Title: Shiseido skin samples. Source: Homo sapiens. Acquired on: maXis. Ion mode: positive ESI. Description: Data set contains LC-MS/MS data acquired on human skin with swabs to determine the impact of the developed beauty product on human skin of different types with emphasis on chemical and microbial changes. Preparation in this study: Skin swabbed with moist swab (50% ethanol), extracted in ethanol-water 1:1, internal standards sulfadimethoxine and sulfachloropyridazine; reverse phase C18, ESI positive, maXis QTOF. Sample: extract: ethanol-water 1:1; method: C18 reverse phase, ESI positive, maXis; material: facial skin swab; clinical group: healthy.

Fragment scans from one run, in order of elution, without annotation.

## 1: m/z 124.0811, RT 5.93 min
<mzs>123.0542 123.0875 124.0059 124.0285 124.0864</mzs>
<intensities>0.219 0.290 0.158 0.132 1.000</intensities>

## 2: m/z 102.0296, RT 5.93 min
<mzs>97.0270 97.0404 100.0285</mzs>
<intensities>1.000 0.668 0.617</intensities>

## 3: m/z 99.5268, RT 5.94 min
<mzs>87.9998 88.0235 88.0681 93.9951 97.0268</mzs>
<intensities>0.376 0.661 0.048 0.046 1.000</intensities>

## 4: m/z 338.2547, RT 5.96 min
<mzs>85.0977 95.0880 235.8752 248.9632 268.9532 295.1730 300.8824 320.8807 321.1996 336.3018</mzs>
<intensities>0.723 0.884 0.768 0.776 1.000 0.714 0.866 0.750 0.669 0.830</intensities>

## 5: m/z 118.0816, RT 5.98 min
<mzs>100.0240 101.0014 112.0018 118.0847</mzs>
<intensities>0.130 0.159 0.024 1.000</intensities>

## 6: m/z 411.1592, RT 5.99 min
<mzs>241.1481 261.1779 269.1844 287.1907 305.1966 329.2008 331.2143 332.2196 349.2234 393.1723</mzs>
<intensities>0.326 0.361 0.331 0.322 0.434 0.450 1.000 0.319 0.452 0.410</intensities>

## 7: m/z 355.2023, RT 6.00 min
<mzs>107.0676 108.0716 187.0345 219.0976 264.9532 269.8941 275.2794 312.0396 316.1733 337.2090</mzs>
<intensities>1.000 0.170 0.205 0.162 0.166 0.189 0.213 0.189 0.177 0.177</intensities>

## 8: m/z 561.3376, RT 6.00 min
<mzs>137.0603 155.1031 177.1101 259.0918 299.0779 445.2557 474.8342 534.8397 542.9740 559.3550</mzs>
<intensities>0.586 0.699 0.546 0.557 0.648 1.000 0.506 0.534 0.529 0.551</intensities>

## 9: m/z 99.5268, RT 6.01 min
<mzs>88.0209 90.9576 97.0278</mzs>
<intensities>0.681 0.359 1.000</intensities>

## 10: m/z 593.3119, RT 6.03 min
<mzs>95.0830 241.1472 383.2969 387.7331 397.6910 462.8325 577.1338 578.1349 583.2633 591.3759</mzs>
<intensities>0.195 0.217 0.260 0.312 0.213 0.202 1.000 0.473 0.193 0.313</intensities>

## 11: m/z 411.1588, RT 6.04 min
<mzs>107.0817 197.1261 223.1313 241.1492 243.1612 261.1794 314.2130 331.2216 332.2175 372.8774</mzs>
<intensities>0.246 0.251 0.321 0.276 0.353 0.381 0.321 1.000 0.246 0.231</intensities>

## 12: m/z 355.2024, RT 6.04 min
<mzs>107.0720 187.0268 197.1031 198.0849 243.0686 269.8869 271.9922 275.2561 349.1879 349.2386</mzs>
<intensities>1.000 0.301 0.249 0.384 0.234 0.335 0.225 0.376 0.223 0.246</intensities>

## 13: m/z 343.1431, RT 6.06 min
<mzs>105.0315 106.0501 159.1180 163.0739 164.0791 221.0974 306.8071 308.9092 323.2374 341.1872</mzs>
<intensities>0.295 0.039 0.026 1.000 0.135 0.026 0.025 0.036 0.026 0.031</intensities>

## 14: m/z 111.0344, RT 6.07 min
<mzs>90.5219 96.5994 98.5068 99.5137 99.5298 100.0109</mzs>
<intensities>1.000 0.378 0.069 0.406 0.715 0.354</intensities>

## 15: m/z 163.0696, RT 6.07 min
<mzs>84.9585 105.0321 134.9748 143.9949 163.0722</mzs>
<intensities>0.172 0.976 0.188 0.314 1.000</intensities>

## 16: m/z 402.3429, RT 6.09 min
<mzs>283.2626 284.2659</mzs>
<intensities>1.000 0.167</intensities>

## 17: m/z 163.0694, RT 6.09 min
<mzs>84.9717 105.0313 143.9990</mzs>
<intensities>0.440 1.000 0.835</intensities>

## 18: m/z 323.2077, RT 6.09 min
<mzs>127.1481 240.9102 253.1086 287.8680 292.9511 293.0715 295.1121 303.1335 321.2559</mzs>
<intensities>1.000 0.670 0.773 0.932 0.273 0.682 0.739 0.557 0.602</intensities>

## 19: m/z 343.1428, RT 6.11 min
<mzs>105.0331 106.0466 125.0954 163.0742 164.0790 230.0678 248.1596 281.0961 323.2574 341.2646</mzs>
<intensities>0.191 0.035 0.036 1.000 0.175 0.033 0.029 0.034 0.045 0.052</intensities>

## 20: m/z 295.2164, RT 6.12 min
<mzs>91.0519 109.0982 151.1110 153.0884 187.1533 231.2115 259.2056 277.2131 278.2156 278.2385</mzs>
<intensities>0.089 0.093 0.163 0.088 0.067 0.176 0.100 1.000 0.110 0.094</intensities>

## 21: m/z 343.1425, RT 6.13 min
<mzs>77.0366 105.0330 106.0338 130.0519 163.0753 164.0753 177.0930 285.1195 334.1787 341.2607</mzs>
<intensities>0.034 0.181 0.056 0.043 1.000 0.183 0.032 0.038 0.039 0.036</intensities>

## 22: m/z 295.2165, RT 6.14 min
<mzs>101.0595 113.0963 131.0826 150.1323 151.1098 221.1514 233.1530 277.2169 278.2254 282.0936</mzs>
<intensities>0.111 0.134 0.105 0.122 0.231 0.131 0.094 1.000 0.137 0.136</intensities>

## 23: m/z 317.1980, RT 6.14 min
<mzs>206.8801 260.9095 262.0494 272.8838 281.2083 291.0874 299.9018 314.9132 315.1776 315.2060</mzs>
<intensities>0.457 0.402 0.210 0.279 0.434 0.370 0.366 0.087 1.000 0.612</intensities>

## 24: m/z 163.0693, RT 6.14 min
<mzs>105.0326 125.9788 144.0005</mzs>
<intensities>0.977 0.739 1.000</intensities>

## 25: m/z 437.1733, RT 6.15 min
<mzs>222.9724 240.9872 365.1490 371.1647 383.1629 384.1549 401.1620 419.1762 420.1805 435.1645</mzs>
<intensities>0.095 0.084 0.130 0.086 0.230 0.100 0.364 1.000 0.324 0.108</intensities>

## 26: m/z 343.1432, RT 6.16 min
<mzs>105.0289 143.0515 163.0745 199.0535 251.8426 304.1907 311.1707 317.0874 332.1971 338.7679</mzs>
<intensities>0.124 0.085 1.000 0.086 0.023 0.068 0.058 0.035 0.133 0.115</intensities>

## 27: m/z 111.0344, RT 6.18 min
<mzs>74.9770 79.0165 87.0027 88.0196 93.0489 99.9116 100.0315 108.0150</mzs>
<intensities>0.241 0.353 1.000 0.421 0.254 0.167 0.381 0.279</intensities>

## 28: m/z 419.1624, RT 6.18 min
<mzs>164.0786 222.9772 228.1075 285.1012 337.0717 341.2293 374.8386 378.3764 401.1593 402.1682</mzs>
<intensities>0.559 1.000 0.578 0.789 0.615 0.565 0.571 0.547 0.789 0.708</intensities>

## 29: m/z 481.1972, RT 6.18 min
<mzs>79.0570 225.1548 241.1473 247.1032 287.1887 358.2140 375.2461 378.1997 401.2616 419.2643</mzs>
<intensities>0.405 0.447 0.363 0.346 0.824 0.326 1.000 0.365 0.836 0.468</intensities>

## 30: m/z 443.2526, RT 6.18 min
<mzs>136.1186 363.3053 364.3111 372.1978 382.2759 383.1587 419.1740 420.1944 437.1868 438.1913</mzs>
<intensities>0.125 1.000 0.266 0.098 0.080 0.129 0.245 0.141 0.216 0.117</intensities>

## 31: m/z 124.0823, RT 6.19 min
<mzs>113.6789</mzs>
<intensities>1.000</intensities>

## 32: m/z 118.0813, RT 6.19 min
<mzs>88.0217 118.0839</mzs>
<intensities>0.045 1.000</intensities>

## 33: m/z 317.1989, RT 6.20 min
<mzs>125.0904 150.0629 218.1242 245.2390 251.1917 253.1761 293.6808 308.8936 315.1807 315.3456</mzs>
<intensities>0.795 1.000 0.762 0.787 0.901 0.672 0.943 0.696 0.860 0.590</intensities>

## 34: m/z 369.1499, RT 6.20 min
<mzs>99.0744 111.0822 136.9225 153.0933 219.2257 237.2163 271.1940 308.8978 317.1998 335.1845</mzs>
<intensities>0.557 0.749 1.000 0.395 0.377 0.425 0.389 0.383 0.605 0.461</intensities>

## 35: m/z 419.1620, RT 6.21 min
<mzs>219.1728 227.0583 240.9820 247.0806 284.1395 345.7021 351.1313 382.8673 383.1491 401.1605</mzs>
<intensities>0.735 0.735 0.598 0.530 0.848 1.000 0.712 0.636 0.917 0.939</intensities>

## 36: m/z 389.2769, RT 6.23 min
<mzs>117.0536 135.0643 219.2089 237.2212 349.1836 369.1655 371.1560 371.2490 371.2760 387.1676</mzs>
<intensities>0.306 1.000 0.406 0.477 0.209 0.321 0.438 0.224 0.416 0.367</intensities>

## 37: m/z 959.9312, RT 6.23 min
<mzs>274.8975 355.2287 446.0408 480.7229 487.2414 739.4776 795.3953 819.5079 826.0639 873.5863</mzs>
<intensities>0.828 0.847 1.000 0.937 0.874 0.847 0.900 0.793 0.784 0.811</intensities>

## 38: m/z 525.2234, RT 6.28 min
<mzs>199.1194 269.1727 305.2056 313.2038 331.2146 375.2384 401.2576 445.2830 446.2742 449.7744</mzs>
<intensities>0.496 0.933 0.555 0.702 0.496 0.521 0.521 1.000 0.836 0.542</intensities>

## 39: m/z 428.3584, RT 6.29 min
<mzs>145.0952 177.1229 215.0600 309.2774 309.3564 310.2814 311.2844</mzs>
<intensities>0.021 0.025 0.021 1.000 0.028 0.277 0.076</intensities>

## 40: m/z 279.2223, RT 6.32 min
<mzs>93.0669 107.0827 121.0997 149.0949 153.0894 167.1097 175.9346 219.2107 251.9144 257.1364</mzs>
<intensities>0.609 0.510 0.729 0.741 0.478 1.000 0.474 0.522 0.494 0.450</intensities>

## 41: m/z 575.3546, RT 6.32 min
<mzs>221.1479 230.0320 455.3378 537.7975 546.8896 556.3417 572.3547 572.3947 573.3472 573.8416</mzs>
<intensities>0.358 0.416 0.580 0.391 0.372 0.456 0.438 0.387 0.482 1.000</intensities>

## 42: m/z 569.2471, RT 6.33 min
<mzs>109.1036 137.1286 213.1325 227.2017 251.0799 385.6698 445.1821 445.2872 489.3109 567.2198</mzs>
<intensities>0.191 0.230 0.225 0.263 0.194 0.202 0.310 0.250 0.384 1.000</intensities>

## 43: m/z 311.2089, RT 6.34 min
<mzs>97.0979 193.1195 214.9171 236.8593 258.8598 268.0879 282.8886 293.1680 309.1159 309.3410</mzs>
<intensities>0.788 0.674 0.841 0.144 0.455 0.841 1.000 0.598 0.485 0.546</intensities>

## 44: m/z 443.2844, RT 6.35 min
<mzs>125.0958 172.9520 189.1246 317.0956 343.8210 385.1815 401.1777 412.9939 423.3271 425.3318</mzs>
<intensities>0.705 0.691 1.000 0.691 0.763 0.741 0.597 0.619 0.590 0.662</intensities>

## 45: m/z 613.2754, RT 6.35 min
<mzs>125.0941 204.9385 223.0655 277.0932 365.6849 373.8205 471.2320 508.4593 595.4027 611.4158</mzs>
<intensities>1.000 0.442 0.430 0.804 0.549 0.490 0.602 0.526 0.482 0.498</intensities>

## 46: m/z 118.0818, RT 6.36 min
<mzs>100.0207 118.0846</mzs>
<intensities>0.155 1.000</intensities>

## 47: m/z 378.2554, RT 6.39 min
<mzs>101.0566 117.0514 140.0381 274.8807 276.0960 296.2840 312.8384 323.2725 346.6529 356.1806</mzs>
<intensities>0.081 0.105 1.000 0.076 0.087 0.099 0.088 0.076 0.079 0.102</intensities>

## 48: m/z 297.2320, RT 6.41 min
<mzs>95.0470 107.0828 109.1004 123.1137 167.1077 177.1242 183.1309 225.1814 279.2297 280.2433</mzs>
<intensities>0.249 0.300 0.511 0.254 0.289 0.260 0.222 0.251 1.000 0.224</intensities>

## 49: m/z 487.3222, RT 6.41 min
<mzs>135.0798 145.1051 228.1985 279.2401 346.2595 420.1391 420.2103 442.2371 484.2661 485.3190</mzs>
<intensities>0.849 0.755 0.598 0.642 0.604 0.623 0.767 0.616 0.723 1.000</intensities>

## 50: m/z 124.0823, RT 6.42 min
<mzs>100.0298 124.0858</mzs>
<intensities>0.199 1.000</intensities>

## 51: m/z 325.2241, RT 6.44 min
<mzs>109.0291 113.0839 268.2718 281.2033 284.2474 305.0744 311.0062 314.8881 317.9766 323.2547</mzs>
<intensities>0.583 0.550 0.542 0.875 0.517 1.000 0.658 0.842 0.592 0.667</intensities>

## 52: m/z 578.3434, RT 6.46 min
<mzs>86.1041 133.0873 149.0594 163.0737 227.2000 333.1861 575.3552 575.4076 575.8671 576.4088</mzs>
<intensities>0.325 0.648 0.300 0.413 0.661 0.272 1.000 0.303 0.425 0.403</intensities>

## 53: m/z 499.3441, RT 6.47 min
<mzs>178.1108 275.0816 322.8159 328.2190 333.1842 346.6620 476.8337 481.3510 496.2214 497.3118</mzs>
<intensities>0.559 1.000 0.632 0.559 0.599 0.829 0.566 0.625 0.671 0.974</intensities>

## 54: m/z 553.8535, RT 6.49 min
<mzs>89.0623 133.0896 146.0935 177.1094 227.2045 402.4940 419.2602 461.7657 514.1678 553.8605</mzs>
<intensities>0.640 0.730 0.786 0.865 1.000 0.640 0.809 0.932 0.663 0.854</intensities>

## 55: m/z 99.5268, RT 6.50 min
<mzs>79.0126 80.9902 88.0206 97.0253</mzs>
<intensities>0.065 0.168 1.000 0.141</intensities>

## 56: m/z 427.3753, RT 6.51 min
<mzs>124.9933 227.1630 292.8985 305.2385 309.2743 321.3730 324.3270 325.3244 337.1865 425.1875</mzs>
<intensities>0.060 0.069 0.059 0.065 0.112 0.066 1.000 0.221 0.068 0.062</intensities>

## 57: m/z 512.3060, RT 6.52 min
<mzs>124.0783 147.1025 188.1036 227.2001 228.1998 228.2235 228.9133 405.0059 432.4781 507.5075</mzs>
<intensities>0.103 0.101 0.144 1.000 0.172 0.104 0.100 0.101 0.108 0.143</intensities>

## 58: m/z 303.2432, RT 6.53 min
<mzs>97.1046 130.9997 211.2076 212.2079 229.2089 285.1687 285.2415 285.2919 286.1881 286.2353</mzs>
<intensities>0.121 0.106 0.760 0.259 0.164 0.113 1.000 0.126 0.103 0.262</intensities>

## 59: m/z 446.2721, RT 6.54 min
<mzs>85.1069 89.0596 144.0744 177.1142 350.2030 389.0675 437.2311 443.2782 444.2735 444.3598</mzs>
<intensities>0.390 1.000 0.425 0.404 0.472 0.397 0.425 0.468 0.535 0.450</intensities>

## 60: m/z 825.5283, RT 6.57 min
<mzs>210.1562 293.2107 521.9883 575.7971 618.7427 662.5634 686.6625 721.0884 724.7527 822.5795</mzs>
<intensities>0.846 1.000 0.744 0.846 0.846 0.941 0.821 0.752 0.804 0.838</intensities>

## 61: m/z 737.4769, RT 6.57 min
<mzs>133.0867 257.1230 271.1520 274.9359 414.2519 505.2704 507.9586 733.5430 734.5549 735.4519</mzs>
<intensities>0.886 0.793 0.939 0.793 0.913 0.740 0.860 1.000 0.847 0.786</intensities>

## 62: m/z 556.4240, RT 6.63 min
<mzs>257.2457 362.1216 371.2240 453.3530 497.3654 539.4196 540.4139 553.3738 554.0010 554.3159</mzs>
<intensities>0.147 0.106 0.106 0.114 0.106 1.000 0.291 0.139 0.178 0.161</intensities>

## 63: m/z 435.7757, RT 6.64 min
<mzs>147.1025 227.1995 228.2006 245.0812 277.0998 300.1634 392.9174 395.1757 415.1789 434.2196</mzs>
<intensities>0.080 1.000 0.190 0.057 0.077 0.059 0.056 0.076 0.121 0.058</intensities>

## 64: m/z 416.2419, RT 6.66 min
<mzs>143.0091 184.1865 227.1997 233.0823 272.1779 298.2180 315.2162 316.8976 334.2260 390.3640</mzs>
<intensities>0.570 0.445 1.000 0.590 0.435 0.399 0.420 0.471 0.414 0.668</intensities>

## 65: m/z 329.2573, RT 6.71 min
<mzs>121.1037 123.1169 139.1141 163.1601 208.1073 219.2124 231.9307 237.2192 238.2262 311.2575</mzs>
<intensities>0.388 0.260 0.168 0.168 0.182 0.290 0.163 1.000 0.210 0.254</intensities>

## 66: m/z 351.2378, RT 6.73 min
<mzs>85.1020 237.2177 267.1502 273.9376 295.2005 331.3002 333.2974 346.9984 349.2070 349.2868</mzs>
<intensities>0.865 1.000 0.937 0.586 0.486 0.540 0.649 0.892 0.586 0.775</intensities>

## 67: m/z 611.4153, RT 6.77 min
<mzs>103.0744 184.0182 207.0977 227.1994 228.2036 388.7410 531.3741 604.3307 609.3251 609.3657</mzs>
<intensities>0.206 0.211 0.219 1.000 0.374 0.170 0.217 0.193 0.179 0.291</intensities>

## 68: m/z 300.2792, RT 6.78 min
<mzs>86.1122 129.1268 155.1464 170.1633 241.8897 263.2319 270.8824 270.9273 282.2775 283.2616</mzs>
<intensities>0.570 0.545 0.468 0.551 0.519 0.577 0.474 0.826 0.737 1.000</intensities>

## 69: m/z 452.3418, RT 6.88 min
<mzs>227.2001 228.2029 435.3322</mzs>
<intensities>1.000 0.207 0.047</intensities>

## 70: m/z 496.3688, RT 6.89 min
<mzs>155.0955 179.1388 227.1990 240.1366 245.1141 247.0814 277.2298 312.8748 408.3659 480.9182</mzs>
<intensities>0.208 0.155 1.000 0.195 0.197 0.193 0.174 0.229 0.176 0.178</intensities>

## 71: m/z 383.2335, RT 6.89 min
<mzs>90.0609 107.0681 145.1001 185.1321 291.9974 302.1348 303.2883 353.0696 367.3329 381.2265</mzs>
<intensities>0.246 1.000 0.302 0.263 0.349 0.246 0.657 0.364 0.340 0.266</intensities>

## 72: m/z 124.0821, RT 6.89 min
<mzs>86.9569</mzs>
<intensities>1.000</intensities>

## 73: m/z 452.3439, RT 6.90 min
<mzs>227.1997 228.2023 411.1759 435.3226</mzs>
<intensities>1.000 0.143 0.021 0.026</intensities>

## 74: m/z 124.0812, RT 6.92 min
<mzs>100.0340 107.0557 124.0847</mzs>
<intensities>0.221 0.130 1.000</intensities>

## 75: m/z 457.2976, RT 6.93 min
<mzs>143.1008 189.1852 221.0746 224.0921 253.1793 331.9130 374.8116 395.8700 409.7303 455.3097</mzs>
<intensities>0.445 0.497 0.523 0.565 0.502 0.466 0.764 0.544 0.638 1.000</intensities>

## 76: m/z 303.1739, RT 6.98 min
<mzs>170.0000 193.9343 251.0520 267.1618 268.1701 285.1733 286.1758 286.7185</mzs>
<intensities>0.342 0.156 0.085 0.902 0.247 1.000 0.271 0.122</intensities>

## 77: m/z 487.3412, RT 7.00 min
<mzs>91.0510 147.1242 165.0953 179.1402 235.1933 294.1926 326.2908 367.2341 485.1064 485.3100</mzs>
<intensities>0.260 0.265 0.240 0.207 0.226 0.237 0.214 0.195 1.000 0.226</intensities>

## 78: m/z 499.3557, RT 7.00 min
<mzs>93.0659 307.1495 311.2867 371.2614 385.2669 411.2882 484.3820 496.3766 497.3230 497.3589</mzs>
<intensities>0.241 0.227 0.222 0.446 0.241 0.246 0.254 0.230 0.332 1.000</intensities>

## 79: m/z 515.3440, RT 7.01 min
<mzs>135.1133 178.0880 293.0298 303.1919 350.3967 361.3072 397.2741 466.2763 494.7800 513.3583</mzs>
<intensities>0.301 0.321 0.295 0.445 0.333 0.410 0.466 0.251 0.339 1.000</intensities>

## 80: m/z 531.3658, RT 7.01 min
<mzs>95.0071 224.0877 271.9247 284.1328 375.2191 471.2538 487.2156 498.4878 529.3439 531.3632</mzs>
<intensities>0.297 0.220 0.220 0.259 0.242 0.256 0.222 0.222 0.440 1.000</intensities>

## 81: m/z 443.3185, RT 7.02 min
<mzs>153.1286 167.1420 257.1884 279.0579 300.9247 317.2169 331.1859 347.3133 415.1313 435.7469</mzs>
<intensities>0.622 0.506 0.482 0.555 0.677 1.000 0.646 0.805 0.652 0.622</intensities>

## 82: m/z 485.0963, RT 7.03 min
<mzs>83.0842 177.1131 199.1443 220.9408 271.1991 331.2192 410.8588 465.2368 483.3431 483.3839</mzs>
<intensities>0.375 0.433 0.400 0.471 0.404 0.404 0.379 1.000 0.492 0.458</intensities>

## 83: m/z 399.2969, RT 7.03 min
<mzs>109.0994 141.0513 195.1118 262.8934 271.1947 310.8590 371.8369 381.3125 381.3416 397.2670</mzs>
<intensities>0.743 0.590 1.000 0.709 0.692 0.564 0.556 0.923 0.743 0.846</intensities>

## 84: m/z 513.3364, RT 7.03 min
<mzs>147.1036 233.0651 237.1243 346.7144 387.8841 397.2668 455.3186 475.2712 497.2333 511.3657</mzs>
<intensities>0.511 0.554 0.484 0.639 0.521 0.490 1.000 0.628 0.569 0.543</intensities>

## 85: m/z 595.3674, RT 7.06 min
<mzs>103.0769 147.1026 203.1796 255.2309 256.2357 562.8729 575.6365 592.3795 592.8790 593.3835</mzs>
<intensities>0.119 0.121 0.114 1.000 0.167 0.110 0.101 0.760 0.269 0.144</intensities>

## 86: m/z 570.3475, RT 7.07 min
<mzs>85.1001 183.0790 221.1358 227.0244 227.1420 255.2346 440.7464 509.2383 567.3592 568.3508</mzs>
<intensities>0.094 0.111 0.106 0.092 0.092 1.000 0.113 0.086 0.284 0.108</intensities>

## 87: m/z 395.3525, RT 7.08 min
<mzs>149.0221 167.0351 233.1164 240.1004 252.0630 266.0798 267.0888 268.0944 296.1290 393.2974</mzs>
<intensities>1.000 0.127 0.171 0.439 0.183 0.174 0.230 0.523 0.438 0.251</intensities>

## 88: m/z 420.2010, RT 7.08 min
<mzs>93.0672 101.0599 135.1192 242.1733 249.0779 283.2593 357.2589 387.2368 401.3130 413.1708</mzs>
<intensities>0.751 0.655 0.793 0.538 0.779 0.531 1.000 0.641 0.593 0.697</intensities>

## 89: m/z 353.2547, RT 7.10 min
<mzs>97.1007 111.1129 137.1272 195.0934 197.1732 218.9370 242.1042 313.2112 344.2293 351.2124</mzs>
<intensities>0.871 0.970 0.911 0.822 0.951 0.733 0.871 0.931 1.000 0.931</intensities>

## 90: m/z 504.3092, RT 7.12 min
<mzs>89.0588 133.0886 147.1032 219.1248 255.2295 256.2323 465.3342 493.8294 501.8246 502.3892</mzs>
<intensities>0.190 0.123 0.074 0.076 1.000 0.410 0.123 0.154 0.128 0.091</intensities>

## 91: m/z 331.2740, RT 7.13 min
<mzs>227.8666 239.2279 240.2378 253.1433 275.2708 311.1885 311.2828 313.2853 314.2760 329.1916</mzs>
<intensities>0.222 0.613 0.325 0.259 0.354 1.000 0.325 0.321 0.377 0.278</intensities>

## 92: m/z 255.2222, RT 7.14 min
<mzs>97.0680 101.0554 111.0786 129.1291 139.1384 154.1351 167.1422 171.9943 219.2160 237.2247</mzs>
<intensities>0.355 0.402 0.413 0.366 0.388 0.344 0.899 0.348 0.420 1.000</intensities>

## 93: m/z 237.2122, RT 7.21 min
<mzs>83.0874 125.1305 135.1156 202.8921 205.1253 213.0050 219.2095 220.2121</mzs>
<intensities>0.552 0.545 0.858 0.187 0.679 0.381 1.000 0.478</intensities>

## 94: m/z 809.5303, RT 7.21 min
<mzs>135.1141 221.1536 316.9912 337.1531 481.3675 488.7735 579.7301 792.5113 806.5468 806.6412</mzs>
<intensities>1.000 0.636 0.591 0.636 0.812 0.675 0.675 0.682 0.669 0.649</intensities>

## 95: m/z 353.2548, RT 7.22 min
<mzs>123.0759 231.1372 280.1602 281.8910 308.8434 323.2107 329.2111 331.3064 350.2474 351.2811</mzs>
<intensities>0.661 0.685 0.661 0.677 0.677 0.952 0.782 0.831 0.871 1.000</intensities>

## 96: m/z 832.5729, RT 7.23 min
<mzs>103.0753 133.0842 147.1013 255.2316 256.2358 311.2910</mzs>
<intensities>0.065 0.028 0.056 1.000 0.163 0.032</intensities>

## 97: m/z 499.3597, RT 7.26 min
<mzs>147.1126 196.1243 309.2768 309.2973 340.9087 357.2308 360.9350 375.1812 430.2719 497.3593</mzs>
<intensities>0.442 0.505 0.491 0.380 0.433 0.370 0.404 0.365 0.452 1.000</intensities>

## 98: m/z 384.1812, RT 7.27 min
<mzs>207.2195 211.2199 255.2356 263.1535 272.3201 273.0772 290.0755 295.6824 334.0232 339.2158</mzs>
<intensities>0.771 0.924 0.822 0.780 0.864 1.000 0.763 0.831 0.805 0.941</intensities>

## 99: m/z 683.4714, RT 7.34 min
<mzs>103.0746 147.0989 166.0973 255.2307 256.2374 309.2761 311.3018 479.8406 666.4782 681.2820</mzs>
<intensities>0.130 0.084 0.041 1.000 0.142 0.036 0.044 0.031 0.043 0.033</intensities>

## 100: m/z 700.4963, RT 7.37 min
<mzs>103.0725 147.1048 193.1171 212.0128 255.2327 312.3003 331.1823 365.1951 624.8596 698.4761</mzs>
<intensities>0.366 0.363 0.708 0.345 1.000 0.433 0.299 0.317 0.303 0.648</intensities>
